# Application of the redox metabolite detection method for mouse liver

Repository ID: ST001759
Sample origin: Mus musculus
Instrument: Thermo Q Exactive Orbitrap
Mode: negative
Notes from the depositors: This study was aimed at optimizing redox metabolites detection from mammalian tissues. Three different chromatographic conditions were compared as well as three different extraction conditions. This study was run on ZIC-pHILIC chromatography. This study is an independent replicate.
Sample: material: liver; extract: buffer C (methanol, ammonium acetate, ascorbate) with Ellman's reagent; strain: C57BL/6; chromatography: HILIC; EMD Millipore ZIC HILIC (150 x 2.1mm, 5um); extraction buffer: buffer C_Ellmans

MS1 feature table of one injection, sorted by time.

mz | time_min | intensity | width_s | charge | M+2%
145.014 | 7.34 | 1.5e5 | 8 | - | -
154.947 | 7.34 | 6.1e4 | 62 | - | -
208.993 | 7.34 | 4.1e4 | 18 | - | -
279.036 | 7.34 | 3.7e4 | 8 | - | -
342.061 | 7.34 | 2.5e4 | 12 | - | -
148.033 | 7.34 | 2.5e4 | 30 | - | -
156.943 | 7.36 | 7.8e4 | 45 | - | -
119.035 | 7.36 | 4.3e4 | 60 | - | -
144.030 | 7.36 | 2.5e4 | 33 | - | -
151.077 | 7.36 | 2.4e4 | 26 | - | -
120.070 | 7.39 | 3.9e4 | 20 | - | -
125.097 | 7.39 | 2.6e4 | 21 | - | -
114.056 | 7.41 | 2.3e5 | 20 | - | -
179.056 | 7.41 | 3.8e4 | 38 | - | -
116.080 | 7.41 | 3.2e4 | 59 | - | -
116.035 | 7.41 | 3.0e4 | 68 | - | -
199.134 | 7.41 | 2.8e4 | 18 | - | -
88.040 | 7.44 | 5.7e4 | 33 | - | -
355.074 | 7.44 | 4.4e4 | 14 | - | -
267.109 | 7.44 | 3.3e4 | 13 | - | -
554.069 | 7.44 | 2.6e4 | 13 | - | -
586.097 | 7.46 | 3.2e4 | 15 | - | -
458.903 | 7.46 | 1.6e5 | 57 | - | -
175.025 | 7.46 | 4.9e4 | 41 | - | -
171.066 | 7.46 | 4.8e4 | 74 | - | -
209.030 | 7.46 | 4.7e4 | 53 | - | -
135.030 | 7.49 | 2.8e5 | 24 | - | -
151.997 | 7.49 | 1.1e5 | 9 | - | -
151.061 | 7.49 | 1.1e5 | 18 | - | -
191.989 | 7.49 | 4.5e4 | 23 | - | -
162.041 | 7.49 | 4.3e4 | 32 | - | -
202.049 | 7.49 | 3.7e4 | 18 | - | -
187.061 | 7.49 | 2.9e4 | 15 | - | -
180.067 | 7.51 | 2.9e5 | 18 | 1 | -
190.094 | 7.51 | 1.0e5 | 20 | - | -
218.031 | 7.51 | 2.6e4 | 36 | - | -
114.020 | 7.51 | 2.5e4 | 50 | - | -
305.051 | 7.54 | 8.6e4 | 17 | - | -
460.900 | 7.54 | 6.8e4 | 101 | 1 | -
403.061 | 7.54 | 5.7e4 | 17 | - | -
103.999 | 7.54 | 4.6e4 | 65 | - | -
216.099 | 7.54 | 4.5e4 | 17 | - | -
339.835 | 7.54 | 4.1e4 | 11 | - | -
297.953 | 7.54 | 3.2e4 | 12 | - | -
155.071 | 7.54 | 3.2e4 | 44 | - | -
212.075 | 7.54 | 2.5e4 | 30 | - | -
416.947 | 7.56 | 1.8e5 | 10 | - | -
260.993 | 7.56 | 1.2e5 | 11 | 1 | -
350.976 | 7.56 | 7.9e4 | 11 | - | -
276.987 | 7.56 | 7.5e4 | 10 | - | -
261.062 | 7.56 | 6.6e4 | 37 | - | -
531.943 | 7.56 | 4.3e4 | 2 | - | -
586.993 | 7.56 | 4.1e4 | 9 | - | -
231.982 | 7.56 | 3.1e4 | 9 | - | -
364.053 | 7.56 | 2.4e4 | 15 | - | -
341.833 | 7.59 | 5.3e4 | 12 | - | -
298.943 | 7.59 | 3.1e4 | 9 | - | -
303.974 | 7.59 | 2.9e4 | 8 | - | -
426.937 | 7.61 | 2.7e5 | 10 | 1 | -
258.985 | 7.61 | 1.8e5 | 11 | - | -
364.991 | 7.61 | 1.1e5 | 11 | - | -
415.009 | 7.61 | 5.0e4 | 8 | - | -
362.994 | 7.61 | 4.2e4 | 9 | - | -
456.940 | 7.61 | 3.8e4 | 10 | - | -
417.951 | 7.61 | 2.7e4 | 9 | - | -
138.986 | 7.61 | 1.8e5 | 9 | - | -
259.977 | 7.61 | 1.2e5 | 11 | - | -
222.982 | 7.61 | 4.3e4 | 11 | - | -
86.000 | 7.61 | 3.7e4 | 11 | - | -
107.991 | 7.61 | 3.2e4 | 9 | - | -
382.063 | 7.61 | 3.0e4 | 12 | - | -
199.991 | 7.61 | 3.0e4 | 36 | - | -
273.976 | 7.61 | 2.6e4 | 6 | - | -
159.103 | 7.61 | 2.3e4 | 33 | - | -
229.987 | 7.64 | 1.5e5 | 8 | - | -
96.977 | 7.64 | 1.1e5 | 32 | - | -
275.013 | 7.64 | 5.0e4 | 11 | - | -
398.957 | 7.64 | 3.4e4 | 5 | - | -
163.077 | 7.64 | 2.7e4 | 15 | - | -
144.007 | 7.64 | 2.5e4 | 23 | - | -
270.946 | 7.66 | 1.8e5 | 15 | - | -
272.944 | 7.66 | 1.8e5 | 20 | - | -
422.996 | 7.66 | 6.7e4 | 6 | - | -
379.007 | 7.66 | 6.2e4 | 5 | - | -
226.018 | 7.66 | 4.0e4 | 5 | - | -
111.020 | 7.66 | 2.9e4 | 24 | - | -
160.062 | 7.66 | 2.6e4 | 12 | - | -
615.026 | 7.66 | 2.6e4 | 5 | - | -
97.029 | 7.66 | 2.4e4 | 9 | - | -
562.994 | 7.68 | 4.2e4 | 6 | - | -
125.900 | 7.69 | 3.5e4 | 6 | - | -
109.041 | 7.69 | 3.4e4 | 66 | - | -
80.917 | 7.69 | 3.4e4 | 12 | - | -
172.025 | 7.69 | 3.2e4 | 26 | - | -
143.035 | 7.69 | 3.0e4 | 23 | - | -
199.098 | 7.69 | 2.8e4 | 41 | - | -
133.014 | 7.69 | 2.7e4 | 17 | - | -
93.018 | 7.69 | 2.4e4 | 12 | - | -
376.050 | 7.71 | 7.5e4 | 18 | - | -
183.103 | 7.71 | 4.1e4 | 74 | - | -
131.018 | 7.71 | 2.9e4 | 17 | - | -
185.965 | 7.71 | 2.9e4 | 18 | - | -
166.023 | 7.74 | 3.4e4 | 27 | - | -
359.023 | 7.74 | 2.6e4 | 20 | - | -
490.878 | 7.76 | 2.6e4 | 4 | - | -
416.947 | 7.76 | 3.3e5 | 3 | - | -
148.994 | 7.76 | 3.2e5 | 6 | - | -
321.985 | 7.76 | 2.7e5 | 3 | - | -
193.008 | 7.76 | 2.6e5 | 6 | - | -
276.987 | 7.76 | 2.6e5 | 3 | - | -
275.013 | 7.76 | 2.6e5 | 3 | - | -
122.991 | 7.76 | 2.3e5 | 6 | - | -
275.979 | 7.76 | 2.0e5 | 3 | - | -
277.944 | 7.76 | 1.8e5 | 3 | - | -
335.017 | 7.76 | 1.3e5 | 4 | - | -
185.082 | 7.76 | 8.2e4 | 24 | - | -
137.967 | 7.76 | 7.6e4 | 24 | - | -
181.992 | 7.76 | 7.2e4 | 6 | - | -
456.940 | 7.76 | 6.1e4 | 2 | - | -
343.967 | 7.76 | 5.9e4 | 3 | - | -
380.986 | 7.76 | 4.7e4 | 5 | - | -
107.991 | 7.76 | 4.7e4 | 6 | - | -
165.997 | 7.76 | 3.9e4 | 32 | - | -
124.994 | 7.76 | 3.5e4 | 9 | - | -
309.915 | 7.76 | 3.5e4 | 3 | - | -
169.098 | 7.76 | 3.4e4 | 8 | - | -
213.143 | 7.76 | 3.1e4 | 11 | - | -
125.024 | 7.76 | 2.9e4 | 45 | - | -
180.989 | 7.76 | 2.4e4 | 9 | - | -
350.043 | 7.79 | 3.2e4 | 17 | - | -
335.050 | 7.81 | 9.9e4 | 11 | - | -
96.977 | 7.81 | 9.8e4 | 12 | - | -
165.029 | 7.81 | 9.7e4 | 23 | - | -
362.987 | 7.81 | 3.8e4 | 11 | - | -
99.045 | 7.81 | 3.2e4 | 20 | - | -
298.943 | 7.81 | 3.0e4 | 9 | - | -
117.056 | 7.84 | 3.0e4 | 45 | - | -
143.035 | 7.84 | 2.6e4 | 17 | - | -
415.009 | 7.84 | 2.5e4 | 8 | - | -
562.994 | 7.86 | 6.1e4 | 3 | - | -
359.048 | 7.86 | 9.6e4 | 18 | 1 | -
353.036 | 7.86 | 8.1e4 | 12 | - | -
266.998 | 7.86 | 6.6e4 | 11 | - | -
185.007 | 7.86 | 6.6e4 | 21 | - | -
171.066 | 7.86 | 5.1e4 | 65 | - | -
168.018 | 7.86 | 3.7e4 | 17 | - | -
111.020 | 7.86 | 3.4e4 | 14 | - | -
199.134 | 7.86 | 3.0e4 | 12 | - | -
114.056 | 7.86 | 2.9e4 | 12 | - | -
369.099 | 7.86 | 2.8e4 | 13 | - | -
344.977 | 7.86 | 2.6e4 | 23 | - | -
349.039 | 7.88 | 2.8e5 | 15 | - | -
141.017 | 7.89 | 3.6e4 | 14 | - | -
222.981 | 7.89 | 3.4e4 | 9 | - | -
373.063 | 7.89 | 3.2e4 | 26 | - | -
224.980 | 7.89 | 2.6e4 | 5 | - | -
364.991 | 7.91 | 3.3e5 | 3 | 1 | -
350.976 | 7.91 | 1.8e5 | 3 | - | -
229.987 | 7.91 | 1.8e5 | 3 | 1 | -
276.988 | 7.91 | 1.6e5 | 3 | - | -
321.985 | 7.91 | 1.3e5 | 3 | - | -
362.994 | 7.91 | 1.2e5 | 6 | - | -
531.943 | 7.91 | 1.2e5 | 4 | - | -
275.013 | 7.91 | 1.1e5 | 6 | - | -
334.047 | 7.91 | 1.1e5 | 9 | - | -
363.038 | 7.91 | 9.3e4 | 3 | - | -
586.993 | 7.91 | 9.2e4 | 3 | - | -
277.944 | 7.91 | 8.1e4 | 3 | - | -
303.975 | 7.91 | 7.3e4 | 3 | - | -
398.956 | 7.91 | 7.2e4 | 4 | - | -
273.976 | 7.91 | 5.8e4 | 3 | - | -
275.979 | 7.91 | 5.4e4 | 3 | - | -
261.980 | 7.91 | 5.3e4 | 5 | - | -
458.910 | 7.91 | 5.2e4 | 4 | - | -
277.995 | 7.91 | 5.0e4 | 5 | - | -
381.050 | 7.91 | 2.9e4 | 6 | - | -
104.007 | 7.91 | 7.6e4 | 23 | - | -
220.983 | 7.91 | 7.1e4 | 14 | - | -
136.863 | 7.91 | 5.8e4 | 17 | - | -
125.900 | 7.91 | 5.4e4 | 15 | - | -
223.028 | 7.91 | 4.7e4 | 71 | - | -
377.034 | 7.91 | 3.7e4 | 20 | - | -
103.040 | 7.91 | 3.6e4 | 54 | - | -
151.077 | 7.91 | 3.2e4 | 14 | - | -
381.543 | 7.91 | 2.6e4 | 8 | - | -
101.024 | 7.94 | 2.4e5 | 36 | - | -
254.698 | 7.94 | 2.0e5 | 14 | 3 | -
306.052 | 7.94 | 1.1e5 | 11 | - | -
404.057 | 7.94 | 6.8e4 | 14 | 2 | -
201.052 | 7.94 | 5.5e4 | 15 | - | -
163.032 | 7.94 | 5.1e4 | 9 | - | -
222.098 | 7.94 | 4.7e4 | 14 | - | -
210.983 | 7.94 | 4.7e4 | 21 | - | -
107.050 | 7.94 | 4.0e4 | 51 | - | -
373.083 | 7.94 | 3.9e4 | 22 | - | -
337.058 | 7.94 | 3.5e4 | 12 | - | -
344.036 | 7.94 | 3.4e4 | 12 | - | -
351.055 | 7.94 | 3.2e4 | 8 | - | -
93.001 | 7.94 | 3.1e4 | 12 | - | -
160.062 | 7.94 | 2.9e4 | 11 | - | -
